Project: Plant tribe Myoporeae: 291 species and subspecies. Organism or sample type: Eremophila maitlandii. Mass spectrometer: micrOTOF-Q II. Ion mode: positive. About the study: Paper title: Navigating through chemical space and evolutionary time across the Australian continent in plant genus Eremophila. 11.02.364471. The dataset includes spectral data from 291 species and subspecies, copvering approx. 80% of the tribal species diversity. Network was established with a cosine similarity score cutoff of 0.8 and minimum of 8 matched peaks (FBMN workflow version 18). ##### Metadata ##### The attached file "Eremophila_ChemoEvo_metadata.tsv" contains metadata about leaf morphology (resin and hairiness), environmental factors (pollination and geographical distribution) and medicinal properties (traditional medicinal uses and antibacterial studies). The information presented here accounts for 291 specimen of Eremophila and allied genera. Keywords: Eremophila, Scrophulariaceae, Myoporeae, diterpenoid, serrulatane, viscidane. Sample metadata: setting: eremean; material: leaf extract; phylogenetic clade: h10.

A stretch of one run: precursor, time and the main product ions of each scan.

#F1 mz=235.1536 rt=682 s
81.069=0.05, 83.052=0.03, 93.069=0.04, 105.068=0.03, 107.085=0.04, 109.100=0.03, 121.102=0.03, 133.100=0.12, 146.072=0.09, 147.117=0.04, 159.115=0.03, 161.096=1.00, 162.098=0.12, 175.109=0.07

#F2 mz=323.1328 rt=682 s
83.049=1.00, 84.051=0.08, 85.064=0.04, 91.053=0.04, 105.065=0.04, 109.027=0.05, 123.047=0.05, 125.022=0.21, 129.089=0.04, 136.090=0.06, 137.096=0.07, 149.097=0.16, 159.086=0.04, 183.059=0.07

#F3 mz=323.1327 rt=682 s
83.049=1.00, 84.052=0.05, 93.069=0.03, 105.069=0.04, 109.025=0.06, 125.023=0.17, 133.067=0.03, 136.090=0.10, 137.091=0.04, 149.095=0.15, 161.056=0.05, 183.062=0.07, 189.058=0.05, 245.113=0.03

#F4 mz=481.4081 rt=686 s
95.084=0.04, 109.103=0.05, 123.118=0.05, 135.118=0.03, 149.133=0.21, 150.135=0.03, 205.194=1.00, 206.202=0.21, 223.211=0.12, 224.203=0.04

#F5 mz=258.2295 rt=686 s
79.054=0.09, 81.070=0.06, 95.086=0.14, 109.102=0.09, 119.082=0.05, 121.103=0.05, 123.116=0.35, 124.120=0.05, 135.117=0.15, 149.131=1.00, 150.136=0.14, 163.149=0.06, 205.193=0.27, 206.201=0.08

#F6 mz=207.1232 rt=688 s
79.054=1.00, 80.056=0.08, 81.069=0.19, 83.049=0.07, 91.054=0.53, 93.070=0.20, 95.084=0.11, 105.068=0.20, 107.086=0.67, 108.088=0.09, 119.081=0.08, 123.117=0.14, 149.131=0.13, 151.074=0.54

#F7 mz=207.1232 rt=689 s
79.054=1.00, 80.058=0.12, 81.069=0.20, 91.054=0.47, 93.070=0.21, 95.084=0.16, 105.068=0.34, 107.085=0.81, 108.085=0.08, 121.099=0.12, 123.080=0.12, 123.116=0.11, 149.129=0.10, 151.073=0.63

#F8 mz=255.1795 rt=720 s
93.069=0.31, 95.086=0.36, 105.068=0.24, 107.085=0.61, 111.081=0.23, 119.085=0.23, 121.101=0.44, 135.116=0.26, 145.101=0.27, 149.132=0.34, 159.118=1.00, 163.146=0.40, 201.162=0.51, 219.174=0.28

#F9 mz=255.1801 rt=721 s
81.069=0.26, 95.086=0.41, 107.086=0.67, 109.100=0.31, 119.084=0.28, 121.101=0.43, 145.102=0.32, 147.117=0.32, 149.132=0.46, 159.117=1.00, 161.134=0.26, 163.147=0.40, 201.163=0.40, 219.177=0.30

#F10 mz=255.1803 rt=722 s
93.070=0.31, 95.085=0.35, 105.071=0.29, 107.086=0.73, 109.101=0.36, 121.101=0.44, 135.117=0.27, 145.102=0.33, 147.116=0.39, 149.131=0.56, 159.116=1.00, 163.147=0.59, 201.165=0.46, 219.173=0.36

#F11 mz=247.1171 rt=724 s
83.048=0.59, 91.051=0.22, 107.047=0.14, 107.084=0.17, 131.085=0.28, 133.098=0.15, 135.076=0.17, 143.083=0.20, 147.084=0.15, 159.079=1.00, 160.080=0.15, 173.129=0.28, 201.132=0.37, 229.123=0.35

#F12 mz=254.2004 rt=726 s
85.065=0.32, 93.071=0.51, 95.085=0.28, 105.069=0.31, 107.085=0.61, 109.101=0.32, 121.100=0.39, 147.114=0.34, 149.133=0.36, 159.116=1.00, 163.146=0.41, 175.147=0.31, 201.163=0.48, 219.171=0.39

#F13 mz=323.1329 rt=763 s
83.049=1.00, 121.067=0.11, 121.100=0.07, 125.057=0.14, 135.118=0.07, 136.086=0.10, 147.079=0.07, 161.062=0.08, 161.167=0.05, 162.103=0.07, 163.077=0.13, 177.095=0.08, 217.120=0.07, 235.131=0.08

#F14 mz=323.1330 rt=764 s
83.049=1.00, 84.051=0.07, 93.066=0.07, 95.074=0.06, 105.075=0.09, 107.052=0.08, 107.085=0.14, 117.072=0.07, 136.088=0.17, 157.094=0.06, 161.062=0.09, 183.062=0.07, 245.150=0.08, 281.142=0.08

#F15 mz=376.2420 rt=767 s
161.135=0.32, 209.126=0.43, 209.162=0.39, 292.194=0.75, 293.183=0.85, 302.182=1.00, 358.253=0.51

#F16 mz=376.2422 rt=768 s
57.078=0.13, 83.046=0.14, 83.085=0.12, 209.127=0.34, 275.187=0.21, 292.208=0.56, 293.194=0.39, 294.189=0.13, 302.184=1.00, 303.213=0.12, 324.875=0.12

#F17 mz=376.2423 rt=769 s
83.047=0.15, 125.066=0.11, 209.131=0.37, 210.112=0.16, 218.134=0.11, 275.166=0.21, 292.198=0.71, 293.187=0.70, 294.190=0.15, 302.187=1.00, 303.194=0.23, 303.246=0.09, 358.247=0.11, 358.292=0.13

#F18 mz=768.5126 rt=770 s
351.140=0.04, 376.258=1.00, 377.262=0.27, 378.258=0.03, 380.385=0.04, 393.286=0.62, 393.459=0.04, 394.280=0.17, 395.273=0.04, 616.597=0.04

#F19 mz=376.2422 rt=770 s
208.143=0.10, 209.128=0.47, 210.120=0.09, 218.128=0.08, 219.113=0.07, 274.181=0.04, 275.171=0.17, 292.201=0.66, 293.190=0.75, 294.190=0.13, 302.185=1.00, 303.189=0.25, 358.243=0.21

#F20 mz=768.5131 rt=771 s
119.113=0.02, 145.050=0.02, 376.259=1.00, 377.263=0.18, 378.264=0.04, 393.284=0.77, 393.485=0.02, 394.289=0.15

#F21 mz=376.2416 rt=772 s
125.070=0.05, 208.142=0.07, 209.128=0.34, 210.118=0.06, 218.130=0.16, 274.190=0.05, 275.183=0.11, 292.201=0.90, 293.184=0.70, 294.188=0.17, 302.185=1.00, 303.189=0.23, 358.250=0.23, 359.246=0.06

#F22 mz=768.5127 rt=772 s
376.260=1.00, 377.257=0.30, 378.258=0.02, 393.286=0.61, 394.286=0.26, 395.286=0.04

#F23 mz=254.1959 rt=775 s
93.070=0.33, 95.085=0.52, 105.069=0.23, 107.086=0.43, 109.102=0.79, 119.084=0.25, 121.101=0.62, 135.117=0.36, 147.117=0.43, 149.132=0.47, 159.116=1.00, 191.177=0.50, 201.163=0.66, 219.174=0.56

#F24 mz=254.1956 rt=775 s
83.084=0.22, 93.069=0.30, 95.085=0.44, 107.086=0.39, 109.100=0.64, 121.100=0.91, 135.115=0.57, 145.101=0.24, 147.117=0.40, 149.134=0.27, 159.116=1.00, 191.178=0.39, 201.164=0.63, 219.171=0.53

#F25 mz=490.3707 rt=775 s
95.083=0.01, 109.101=0.02, 159.115=0.02, 191.179=0.20, 192.182=0.03, 201.166=0.10, 202.166=0.02, 219.174=1.00, 220.177=0.17, 221.182=0.01, 237.184=0.37, 238.187=0.04, 254.212=0.14, 255.214=0.03

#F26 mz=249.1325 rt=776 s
79.054=0.03, 81.070=0.04, 83.049=0.33, 84.053=0.02, 91.054=0.03, 93.070=0.03, 95.012=1.00, 96.015=0.05, 119.085=0.07, 121.101=0.06, 125.059=0.02, 129.070=0.06, 147.080=0.24, 148.083=0.02

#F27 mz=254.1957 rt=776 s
93.070=0.42, 95.085=0.58, 107.085=0.81, 109.101=0.93, 119.085=0.34, 121.100=0.81, 135.118=0.63, 145.101=0.36, 147.117=0.65, 149.133=0.51, 159.116=1.00, 191.182=0.50, 201.166=0.62, 219.175=0.62

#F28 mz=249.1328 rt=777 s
79.053=0.03, 81.069=0.04, 83.049=0.32, 91.055=0.03, 93.070=0.03, 95.013=1.00, 96.016=0.05, 105.068=0.02, 119.085=0.06, 121.101=0.06, 129.069=0.05, 147.080=0.24, 148.082=0.02, 151.074=0.03

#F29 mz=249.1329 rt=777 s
79.054=0.03, 81.070=0.04, 83.049=0.34, 84.052=0.02, 91.054=0.03, 93.069=0.03, 95.013=1.00, 96.016=0.05, 119.086=0.07, 121.101=0.07, 125.059=0.02, 129.070=0.04, 147.080=0.24, 148.085=0.02

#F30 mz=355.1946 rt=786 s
67.053=0.17, 71.048=0.11, 81.071=0.16, 93.070=0.41, 105.068=0.11, 107.085=0.41, 119.087=0.14, 133.102=0.23, 135.117=1.00, 136.118=0.16, 137.092=0.15, 145.101=0.12, 147.114=0.10, 217.157=0.14

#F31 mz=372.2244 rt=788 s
73.065=0.10, 85.064=0.21, 93.071=0.19, 105.074=0.16, 107.086=0.33, 119.088=0.09, 133.102=0.22, 135.116=1.00, 136.128=0.08, 145.102=0.12, 151.112=0.13, 175.110=0.08, 217.154=0.23, 235.169=0.18

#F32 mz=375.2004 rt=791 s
83.047=0.82, 95.048=1.00, 113.094=0.36, 119.082=0.34, 135.082=0.37, 137.078=0.33, 149.100=0.33, 209.127=0.65, 209.169=0.31, 292.204=0.70, 292.247=0.31, 293.200=0.58, 302.179=0.79, 341.198=0.32

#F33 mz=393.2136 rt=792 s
95.051=0.07, 119.084=0.11, 133.103=0.11, 147.110=0.06, 175.144=0.10, 191.139=0.16, 201.126=0.13, 219.102=0.06, 219.141=0.16, 292.121=0.06, 297.166=0.22, 302.184=0.06, 376.261=1.00, 377.261=0.36

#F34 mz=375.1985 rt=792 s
67.054=0.30, 83.049=0.96, 95.049=1.00, 95.081=0.25, 177.128=0.23, 191.142=0.24, 192.150=0.30, 201.125=0.65, 209.127=0.26, 292.214=0.25, 293.189=0.29, 297.185=0.27, 302.191=0.37, 315.194=0.43

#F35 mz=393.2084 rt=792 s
83.048=0.12, 95.046=0.11, 113.095=0.10, 119.086=0.10, 133.106=0.09, 173.131=0.10, 175.145=0.10, 191.142=0.32, 201.124=0.28, 219.135=0.30, 297.172=0.23, 315.196=0.11, 376.258=1.00, 377.268=0.21

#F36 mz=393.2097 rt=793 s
83.048=0.13, 95.048=0.43, 113.094=0.12, 119.087=0.22, 133.100=0.39, 175.146=0.18, 191.143=0.50, 192.145=0.13, 201.127=0.47, 219.138=0.40, 255.168=0.19, 297.171=0.41, 376.258=1.00, 377.258=0.34

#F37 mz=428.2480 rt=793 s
95.051=0.47, 113.097=0.55, 119.088=0.34, 133.101=0.30, 175.150=0.39, 191.142=0.82, 201.128=1.00, 219.136=0.51, 231.136=0.39, 237.148=0.41, 297.176=0.80, 315.191=0.52, 333.201=0.39, 375.212=0.50

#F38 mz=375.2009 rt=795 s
67.055=0.24, 83.049=0.68, 84.052=0.12, 95.049=1.00, 113.095=0.12, 119.084=0.15, 175.145=0.11, 191.142=0.25, 193.156=0.10, 201.126=0.54, 202.130=0.12, 297.189=0.17, 315.196=0.36, 316.215=0.10

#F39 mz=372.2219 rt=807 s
71.049=0.26, 93.070=0.36, 105.071=0.15, 107.084=0.33, 119.085=0.22, 133.101=0.48, 135.116=1.00, 136.123=0.15, 145.099=0.20, 157.101=0.15, 161.097=0.20, 179.105=0.26, 217.156=0.24, 235.173=0.22

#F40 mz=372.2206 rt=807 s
71.050=0.13, 93.070=0.31, 105.070=0.20, 107.086=0.26, 119.085=0.22, 131.084=0.13, 133.101=0.36, 135.117=1.00, 137.099=0.17, 145.100=0.21, 161.094=0.16, 179.106=0.17, 217.158=0.32, 235.170=0.21

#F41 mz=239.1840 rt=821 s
81.070=0.40, 93.070=0.36, 95.084=0.49, 105.069=1.00, 107.084=0.82, 109.102=0.49, 119.086=0.25, 121.100=0.37, 123.116=0.42, 135.116=0.28, 147.117=0.60, 161.138=0.20, 163.148=0.37, 203.179=0.20

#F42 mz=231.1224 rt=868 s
69.032=0.07, 79.053=0.11, 81.033=0.13, 83.049=1.00, 91.054=0.09, 93.069=0.12, 97.028=0.09, 105.071=0.23, 107.085=0.12, 131.083=0.09, 133.066=0.09, 135.117=0.28, 143.086=0.06, 149.096=0.26

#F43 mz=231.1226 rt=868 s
79.053=0.07, 81.034=0.14, 83.049=1.00, 84.051=0.09, 91.055=0.08, 93.069=0.15, 97.029=0.06, 105.069=0.18, 107.086=0.14, 119.083=0.06, 133.064=0.08, 135.117=0.21, 149.095=0.19, 150.098=0.05

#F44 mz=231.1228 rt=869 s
77.037=0.04, 79.055=0.08, 81.034=0.17, 83.049=1.00, 91.054=0.08, 93.070=0.09, 97.027=0.09, 105.070=0.16, 107.086=0.18, 121.066=0.05, 129.068=0.05, 133.065=0.06, 135.117=0.14, 149.095=0.21

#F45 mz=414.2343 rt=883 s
85.064=0.42, 93.074=0.12, 105.069=0.13, 119.086=0.22, 123.116=0.11, 133.101=0.28, 135.082=0.11, 151.112=0.43, 152.112=0.11, 161.094=0.13, 217.157=1.00, 218.163=0.10, 235.168=0.14, 277.185=0.09

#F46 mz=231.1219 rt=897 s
67.054=0.09, 81.036=0.13, 83.049=1.00, 91.055=0.19, 93.070=0.12, 95.016=0.09, 97.028=0.10, 105.070=0.23, 107.089=0.14, 111.079=0.16, 123.076=0.25, 135.116=0.25, 149.098=0.31, 155.089=0.08

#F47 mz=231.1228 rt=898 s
79.055=0.06, 81.035=0.17, 83.049=1.00, 84.050=0.06, 91.055=0.10, 93.070=0.13, 95.013=0.06, 105.070=0.18, 107.084=0.19, 117.069=0.06, 133.065=0.09, 135.116=0.17, 149.095=0.27, 165.070=0.06

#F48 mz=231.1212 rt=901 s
69.035=0.06, 79.053=0.10, 81.033=0.16, 83.048=1.00, 91.055=0.10, 93.069=0.11, 95.048=0.06, 97.028=0.09, 105.070=0.10, 107.085=0.17, 109.064=0.06, 133.065=0.08, 135.117=0.16, 149.095=0.32

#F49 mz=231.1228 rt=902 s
67.054=0.07, 79.053=0.11, 81.032=0.12, 83.049=1.00, 84.052=0.06, 91.054=0.11, 93.069=0.09, 97.028=0.07, 105.070=0.15, 107.086=0.17, 121.064=0.07, 133.064=0.07, 135.115=0.13, 149.095=0.32

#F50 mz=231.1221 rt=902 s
69.034=0.08, 79.054=0.06, 81.035=0.19, 83.049=1.00, 84.051=0.07, 91.055=0.09, 93.070=0.15, 97.028=0.12, 105.070=0.16, 107.086=0.10, 119.084=0.06, 133.065=0.05, 135.117=0.15, 149.097=0.25

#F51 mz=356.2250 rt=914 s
83.048=0.07, 85.064=1.00, 91.051=0.08, 92.065=0.06, 93.066=0.16, 106.076=0.06, 107.086=0.11, 119.084=0.48, 120.089=0.07, 121.061=0.09, 135.118=0.15, 145.100=0.19, 177.123=0.12, 219.177=0.06

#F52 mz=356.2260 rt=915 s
79.053=0.10, 83.048=0.12, 85.065=1.00, 86.069=0.06, 91.053=0.07, 93.069=0.12, 107.084=0.10, 119.085=0.64, 120.087=0.07, 135.117=0.15, 145.101=0.14, 177.130=0.08, 201.166=0.12, 219.170=0.11

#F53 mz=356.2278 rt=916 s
83.049=0.08, 85.064=1.00, 91.052=0.08, 93.068=0.15, 101.092=0.06, 107.087=0.06, 117.068=0.06, 119.085=0.57, 120.090=0.05, 121.067=0.06, 135.117=0.16, 145.102=0.17, 201.166=0.06, 219.171=0.14

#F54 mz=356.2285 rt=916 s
83.048=0.07, 85.065=1.00, 86.066=0.08, 91.055=0.10, 93.069=0.16, 107.085=0.12, 117.069=0.06, 119.085=0.47, 135.078=0.05, 135.117=0.15, 145.101=0.16, 177.128=0.08, 201.164=0.07, 219.174=0.10

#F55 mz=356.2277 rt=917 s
83.048=0.05, 85.064=1.00, 86.067=0.07, 91.058=0.06, 93.071=0.14, 107.085=0.09, 119.086=0.42, 120.088=0.07, 121.068=0.04, 135.116=0.18, 136.126=0.04, 145.107=0.08, 201.162=0.10, 219.170=0.11

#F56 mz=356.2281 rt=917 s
79.053=0.06, 83.051=0.08, 85.065=1.00, 86.070=0.07, 91.055=0.04, 93.071=0.13, 107.085=0.15, 119.085=0.52, 121.066=0.07, 135.118=0.19, 145.103=0.12, 177.127=0.08, 201.165=0.06, 219.173=0.17

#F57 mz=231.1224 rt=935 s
83.049=0.93, 91.054=0.34, 105.073=0.28, 117.070=0.29, 119.086=0.24, 131.048=0.33, 143.088=0.21, 145.065=0.40, 158.074=0.39, 159.077=0.21, 161.094=0.62, 171.081=0.45, 173.095=0.68, 175.075=1.00

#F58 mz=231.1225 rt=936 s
83.049=0.99, 91.055=0.27, 105.033=0.20, 105.069=0.32, 117.070=0.28, 119.084=0.27, 131.048=0.46, 133.067=0.18, 143.086=0.29, 145.066=0.28, 161.096=0.52, 171.081=0.58, 173.096=0.74, 175.075=1.00

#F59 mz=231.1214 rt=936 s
83.049=0.91, 91.054=0.32, 105.072=0.27, 119.085=0.32, 131.048=0.53, 132.057=0.24, 143.084=0.35, 145.065=0.35, 147.078=0.25, 158.073=0.33, 161.097=0.47, 171.081=0.44, 173.097=0.69, 175.073=1.00

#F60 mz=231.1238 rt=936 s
83.049=1.00, 91.054=0.31, 105.070=0.19, 117.069=0.26, 119.086=0.32, 128.061=0.31, 131.050=0.45, 143.084=0.24, 145.063=0.38, 158.071=0.34, 161.097=0.50, 171.082=0.48, 173.095=0.61, 175.076=0.84
